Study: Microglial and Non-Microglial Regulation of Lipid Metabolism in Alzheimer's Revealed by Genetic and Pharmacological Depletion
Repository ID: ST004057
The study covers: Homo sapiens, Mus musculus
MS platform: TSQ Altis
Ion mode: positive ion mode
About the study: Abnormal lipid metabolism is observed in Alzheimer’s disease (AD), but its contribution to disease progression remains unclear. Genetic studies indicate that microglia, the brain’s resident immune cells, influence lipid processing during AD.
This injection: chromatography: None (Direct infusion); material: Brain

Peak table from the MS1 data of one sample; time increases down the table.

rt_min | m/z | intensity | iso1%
6.03 | 665.2 | 2.1e5 | -
6.03 | 997.5 | 1.9e5 | -
6.03 | 731.1 | 1.5e5 | -
6.03 | 926.1 | 1.3e5 | -
6.03 | 908.2 | 1.1e5 | -
6.05 | 634.0 | 2.2e5 | -
6.05 | 917.4 | 1.2e5 | -
6.05 | 940.3 | 1.2e5 | -
6.05 | 826.8 | 1.2e5 | -
6.05 | 918.1 | 1.2e5 | -
6.05 | 964.8 | 1.2e5 | -
6.05 | 929.1 | 6.1e4 | -
6.06 | 639.8 | 1.9e5 | -
6.06 | 647.0 | 1.8e5 | -
6.07 | 953.2 | 1.8e5 | -
6.07 | 653.1 | 1.7e5 | -
6.07 | 856.1 | 1.6e5 | -
6.07 | 921.7 | 1.3e5 | -
6.07 | 996.0 | 1.0e5 | -
6.07 | 982.2 | 9.9e4 | -
6.09 | 938.5 | 2.2e5 | -
6.09 | 601.7 | 1.9e5 | -
6.09 | 810.2 | 1.8e5 | -
6.09 | 676.8 | 1.8e5 | -
6.09 | 877.8 | 1.7e5 | -
6.09 | 943.3 | 1.2e5 | -
6.09 | 952.2 | 9.7e4 | -
6.10 | 717.1 | 1.9e5 | -
6.10 | 937.5 | 1.5e5 | -
6.11 | 887.8 | 1.5e5 | 85
6.11 | 906.4 | 1.4e5 | -
6.11 | 881.9 | 1.4e5 | -
6.11 | 623.7 | 1.3e5 | -
6.11 | 913.0 | 1.3e5 | -
6.13 | 759.7 | 1.8e5 | -
6.13 | 870.6 | 1.7e5 | -
6.13 | 919.9 | 1.6e5 | -
6.13 | 955.2 | 1.6e5 | -
6.13 | 956.7 | 1.4e5 | -
6.13 | 970.6 | 1.4e5 | -
6.13 | 934.2 | 1.1e5 | -
6.14 | 906.7 | 2.1e5 | -
6.14 | 631.9 | 2.0e5 | -
6.14 | 961.5 | 2.0e5 | 65
6.14 | 858.5 | 1.6e5 | -
6.14 | 954.0 | 1.0e5 | -
6.14 | 992.7 | 9.6e4 | -
6.15 | 666.8 | 2.2e5 | -
6.15 | 632.7 | 1.7e5 | -
6.15 | 922.7 | 1.6e5 | -
6.15 | 959.9 | 1.5e5 | -
6.15 | 926.6 | 1.5e5 | -
6.15 | 664.0 | 1.3e5 | -
6.15 | 983.2 | 1.1e5 | -
6.15 | 963.1 | 1.0e5 | -
6.17 | 923.1 | 2.1e5 | -
6.17 | 710.5 | 2.1e5 | -
6.17 | 650.4 | 2.0e5 | -
6.17 | 924.5 | 1.9e5 | -
6.17 | 952.3 | 1.3e5 | -
6.17 | 971.9 | 1.0e5 | -
6.18 | 678.2 | 1.4e5 | -
6.18 | 667.0 | 1.2e5 | -
6.19 | 637.8 | 1.9e5 | -
6.19 | 887.4 | 1.9e5 | -
6.19 | 610.8 | 1.9e5 | -
6.19 | 928.2 | 1.4e5 | -
6.19 | 916.2 | 1.3e5 | -
6.19 | 974.9 | 1.2e5 | -
6.19 | 909.1 | 1.2e5 | -
6.19 | 913.5 | 1.2e5 | -
6.21 | 677.7 | 2.0e5 | -
6.21 | 676.4 | 2.0e5 | -
6.21 | 899.5 | 1.8e5 | -
6.21 | 915.6 | 1.5e5 | -
6.21 | 938.0 | 1.4e5 | -
6.21 | 925.9 | 1.2e5 | -
6.21 | 951.0 | 1.1e5 | -
6.22 | 690.5 | 1.9e5 | -
6.22 | 843.2 | 1.4e5 | -
6.22 | 897.2 | 1.4e5 | -
6.22 | 987.1 | 9.3e4 | -
6.23 | 636.0 | 2.1e5 | -
6.23 | 688.2 | 1.9e5 | -
6.23 | 836.1 | 1.4e5 | -
6.23 | 961.8 | 1.4e5 | -
6.23 | 956.0 | 1.2e5 | -
6.23 | 941.8 | 9.6e4 | -
6.25 | 863.4 | 2.2e5 | -
6.25 | 728.4 | 2.1e5 | -
6.25 | 845.5 | 1.9e5 | -
6.25 | 959.1 | 1.7e5 | -
6.25 | 891.1 | 1.2e5 | -
6.25 | 885.8 | 9.7e4 | -
6.26 | 917.6 | 2.2e5 | -
6.26 | 752.9 | 2.1e5 | -
6.26 | 748.8 | 2.0e5 | -
6.26 | 963.4 | 2.0e5 | -
6.26 | 604.1 | 1.9e5 | -
6.26 | 628.9 | 1.4e5 | -
